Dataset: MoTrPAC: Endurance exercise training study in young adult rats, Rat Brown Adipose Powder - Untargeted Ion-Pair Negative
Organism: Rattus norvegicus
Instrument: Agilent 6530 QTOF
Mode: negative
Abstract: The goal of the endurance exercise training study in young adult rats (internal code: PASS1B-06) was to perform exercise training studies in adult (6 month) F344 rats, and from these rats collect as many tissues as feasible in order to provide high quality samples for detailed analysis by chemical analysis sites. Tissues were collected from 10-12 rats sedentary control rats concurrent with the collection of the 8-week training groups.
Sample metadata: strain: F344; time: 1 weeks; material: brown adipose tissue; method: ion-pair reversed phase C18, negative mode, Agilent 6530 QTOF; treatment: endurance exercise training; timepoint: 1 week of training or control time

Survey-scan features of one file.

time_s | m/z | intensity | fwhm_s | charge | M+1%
436 | 766.086 | 2.4e3 | 10 | - | -
436 | 620.055 | 2.3e3 | 9 | - | -
436 | 772.098 | 2.3e3 | 5 | - | -
437 | 782.061 | 1.0e4 | 6 | 1 | 37
437 | 726.043 | 5.6e3 | 5 | - | -
437 | 392.966 | 4.6e3 | 16 | - | -
437 | 722.061 | 4.5e3 | 6 | - | -
437 | 1064.626 | 4.5e3 | 6 | 2 | 88
437 | 603.050 | 4.0e3 | 15 | - | -
437 | 804.045 | 3.9e3 | 5 | - | -
437 | 802.032 | 3.5e3 | 5 | - | -
437 | 730.089 | 2.9e3 | 7 | - | -
437 | 880.032 | 2.8e3 | 6 | - | -
437 | 660.009 | 2.6e3 | 5 | - | -
437 | 1004.133 | 2.5e3 | 12 | - | -
438 | 1108.116 | 2.9e3 | 8 | - | -
440 | 1029.117 | 3.1e3 | 7 | 1 | 41
440 | 237.951 | 3.1e3 | 12 | - | -
440 | 1023.105 | 3.1e3 | 8 | - | -
440 | 1127.090 | 3.0e3 | 8 | 1 | 37
440 | 1105.105 | 2.4e3 | 7 | 1 | 84
441 | 645.096 | 1.1e4 | 5 | 1 | 19
441 | 421.971 | 7.5e3 | 8 | - | -
441 | 219.979 | 7.1e3 | 13 | - | -
441 | 420.018 | 5.9e3 | 7 | - | -
441 | 385.039 | 4.8e3 | 5 | - | -
441 | 429.008 | 4.4e3 | 8 | - | -
441 | 425.973 | 3.8e3 | 11 | - | -
441 | 319.955 | 3.6e3 | 10 | - | -
441 | 343.969 | 3.3e3 | 12 | - | -
441 | 328.060 | 3.2e3 | 14 | - | -
441 | 383.985 | 3.2e3 | 12 | - | -
441 | 480.035 | 3.2e3 | 7 | - | -
441 | 465.987 | 2.8e3 | 13 | - | -
441 | 380.004 | 2.3e3 | 7 | - | -
441 | 494.058 | 2.3e3 | 8 | - | -
442 | 143.992 | 7.6e3 | 12 | - | -
442 | 344.027 | 7.5e3 | 7 | - | -
442 | 502.016 | 5.5e3 | 7 | - | -
442 | 400.980 | 4.2e3 | 18 | - | -
442 | 508.031 | 3.8e3 | 7 | - | -
442 | 301.980 | 3.8e3 | 12 | - | -
442 | 667.078 | 3.5e3 | 6 | - | -
442 | 582.075 | 2.7e3 | 6 | - | -
442 | 346.057 | 2.6e3 | 34 | - | -
443 | 426.029 | 9.7e3 | 8 | 1 | 19
443 | 316.980 | 6.2e3 | 17 | - | -
443 | 171.008 | 3.7e3 | 17 | - | -
443 | 258.992 | 3.0e3 | 11 | - | -
443 | 350.978 | 2.8e3 | 15 | - | -
443 | 343.997 | 2.8e3 | 11 | - | -
443 | 356.992 | 2.7e3 | 10 | - | -
443 | 464.987 | 2.6e3 | 7 | - | -
443 | 119.036 | 2.5e3 | 43 | - | -
443 | 215.922 | 2.2e3 | 9 | - | -
444 | 259.022 | 6.3e3 | 11 | - | -
444 | 100.934 | 5.2e3 | 14 | - | -
444 | 522.968 | 4.7e3 | 11 | - | -
444 | 516.956 | 4.6e3 | 30 | - | -
444 | 119.948 | 4.3e3 | 13 | - | -
444 | 474.968 | 4.3e3 | 14 | - | -
444 | 580.987 | 4.2e3 | 12 | 1 | 25
444 | 556.972 | 3.1e3 | 14 | - | -
444 | 514.983 | 2.5e3 | 9 | - | -
444 | 364.963 | 2.4e3 | 12 | - | -
444 | 520.984 | 2.2e3 | 9 | 1 | 52
445 | 505.001 | 9.7e3 | 11 | 1 | 23
445 | 463.013 | 9.4e3 | 11 | - | -
445 | 398.983 | 8.6e3 | 14 | 1 | 20
445 | 236.972 | 6.2e3 | 15 | - | -
445 | 276.942 | 5.9e3 | 14 | - | -
445 | 456.997 | 5.1e3 | 14 | - | -
445 | 440.963 | 5.1e3 | 13 | - | -
445 | 416.981 | 4.4e3 | 15 | - | -
445 | 223.021 | 4.1e3 | 12 | - | -
445 | 434.952 | 3.6e3 | 13 | - | -
445 | 598.960 | 3.3e3 | 14 | - | -
445 | 450.989 | 2.9e3 | 7 | - | -
445 | 476.965 | 2.7e3 | 13 | - | -
445 | 173.014 | 2.3e3 | 30 | - | -
446 | 340.997 | 1.0e4 | 14 | - | -
446 | 498.984 | 7.7e3 | 15 | - | -
446 | 358.950 | 6.1e3 | 11 | - | -
446 | 115.921 | 5.0e3 | 11 | - | -
446 | 282.959 | 4.0e3 | 14 | - | -
446 | 176.989 | 3.4e3 | 14 | - | -
446 | 507.977 | 3.0e3 | 10 | - | -
446 | 318.975 | 2.9e3 | 20 | - | -
446 | 117.929 | 2.8e3 | 9 | - | -
446 | 540.971 | 2.7e3 | 9 | - | -
446 | 334.978 | 2.4e3 | 18 | - | -
446 | 562.984 | 2.2e3 | 12 | - | -
447 | 480.985 | 7.7e3 | 11 | - | -
447 | 171.987 | 5.2e3 | 9 | - | -
447 | 347.014 | 3.9e3 | 13 | - | -
447 | 409.002 | 3.8e3 | 10 | - | -
447 | 382.013 | 3.1e3 | 11 | - | -
447 | 532.992 | 2.5e3 | 11 | - | -
447 | 700.118 | 2.4e3 | 5 | - | -
447 | 518.955 | 2.4e3 | 11 | - | -
